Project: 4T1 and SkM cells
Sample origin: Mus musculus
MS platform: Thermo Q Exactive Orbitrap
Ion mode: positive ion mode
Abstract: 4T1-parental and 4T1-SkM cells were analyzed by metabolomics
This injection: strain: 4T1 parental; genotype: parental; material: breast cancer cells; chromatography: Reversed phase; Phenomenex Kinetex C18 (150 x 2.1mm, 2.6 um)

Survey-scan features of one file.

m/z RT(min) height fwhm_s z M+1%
132.035 1.84 5.5e5 6 - -
227.154 1.85 6.1e5 2 - -
181.014 1.86 1.1e6 10 - -
198.017 1.86 6.3e5 9 - -
190.071 1.87 8.0e5 2 - -
84.057 1.87 1.0e6 7 - -
105.042 1.88 9.4e5 12 - -
362.326 1.88 5.0e5 3 1 22
97.076 1.90 1.5e6 11 1 6
114.073 1.90 8.2e5 8 - -
183.078 1.92 7.9e5 1 - -
232.190 1.92 7.1e5 1 1 11
276.217 1.92 6.7e5 2 1 17
346.331 1.92 6.2e5 3 1 21
302.305 1.93 7.9e5 3 1 19
350.290 1.93 4.5e5 2 1 15
306.263 1.94 2.9e6 2 1 16
244.190 1.94 1.7e6 1 1 12
226.180 1.94 1.3e6 1 1 14
202.216 1.95 4.6e6 2 1 12
262.237 1.95 2.7e6 2 1 16
290.269 1.95 2.4e6 2 1 15
246.242 1.96 4.9e6 3 1 15
186.131 1.96 4.6e5 9 - -
331.247 2.00 4.4e5 2 1 19
228.196 2.04 1.4e6 2 1 14
415.211 2.07 4.9e6 2 1 27
437.193 2.07 1.0e6 4 1 28
846.442 2.07 4.7e5 2 1 52
158.154 2.09 5.9e5 2 1 10
432.237 2.10 2.1e6 2 1 26
460.269 2.10 1.7e6 2 1 29
846.442 2.10 6.9e5 2 1 51
531.273 2.10 5.8e5 2 1 33
119.085 2.10 5.0e5 2 1 10
453.167 2.10 4.6e5 2 1 25
288.253 2.18 6.8e5 2 1 16
338.342 2.25 4.8e5 3 1 22
104.107 2.54 5.5e5 16 1 5
104.107 3.05 7.2e5 6 1 5
226.951 3.79 6.9e6 1 - -
158.964 3.79 2.7e6 1 - -
89.068 3.79 1.8e6 2 - -
69.045 3.79 1.5e6 2 - -
216.923 3.79 6.4e5 1 - -
80.948 3.79 5.6e5 1 - -
105.042 3.79 1.0e7 2 1 4
101.071 3.79 5.1e6 2 1 4
90.977 3.79 4.8e6 2 - -
274.274 3.79 2.8e6 3 1 19
230.248 3.79 1.3e6 3 1 14
242.925 3.79 6.2e5 1 - -
74.096 3.80 4.8e7 2 1 4
124.087 3.80 1.3e7 2 1 6
247.166 3.80 7.6e6 2 1 13
153.139 3.80 6.5e6 2 1 7
150.128 3.80 2.0e6 2 1 10
122.096 3.80 1.3e6 2 - -
97.076 3.80 1.3e6 8 - -
238.907 3.80 1.0e6 1 - -
306.894 3.80 9.6e5 1 - -
318.300 3.80 6.4e5 3 1 15
186.222 3.80 6.3e5 2 - -
165.113 3.80 6.1e5 2 - -
211.946 3.80 5.8e5 2 - -
144.982 3.80 1.8e7 2 1 3
332.916 3.80 3.6e6 2 - -
334.911 3.80 3.0e6 2 - -
336.907 3.80 9.6e5 2 - -
69.993 3.80 9.0e5 1 - -
324.883 3.80 7.2e5 2 - -
293.884 3.80 6.8e5 1 - -
137.998 3.80 6.3e5 3 - -
291.889 3.80 5.8e5 1 - -
306.917 3.80 5.7e5 1 - -
136.112 3.80 5.6e5 2 - -
359.877 3.80 5.2e5 1 - -
329.918 3.80 4.9e5 2 - -
103.955 3.80 4.7e5 2 - -
315.929 3.80 4.5e5 3 - -
204.020 3.80 4.4e5 2 - -
131.533 3.81 1.4e8 2 - -
112.018 3.81 1.0e8 3 - -
139.988 3.81 9.8e7 2 1 4
132.531 3.81 5.5e7 2 - -
181.014 3.81 4.4e7 2 1 5
184.985 3.81 4.4e7 2 1 5
156.991 3.81 3.0e7 3 1 4
207.017 3.81 2.1e7 2 1 7
90.507 3.81 1.9e7 2 - -
133.530 3.81 7.8e6 2 - -
91.505 3.81 6.3e6 3 - -
133.033 3.81 4.4e6 3 - -
143.981 3.81 4.2e6 2 - -
140.996 3.81 3.9e6 2 - -
182.022 3.81 3.1e6 2 1 6
98.961 3.81 2.9e6 1 - -
181.988 3.81 2.7e6 3 - -
314.943 3.81 2.2e6 2 - -
188.978 3.81 2.1e6 2 - -
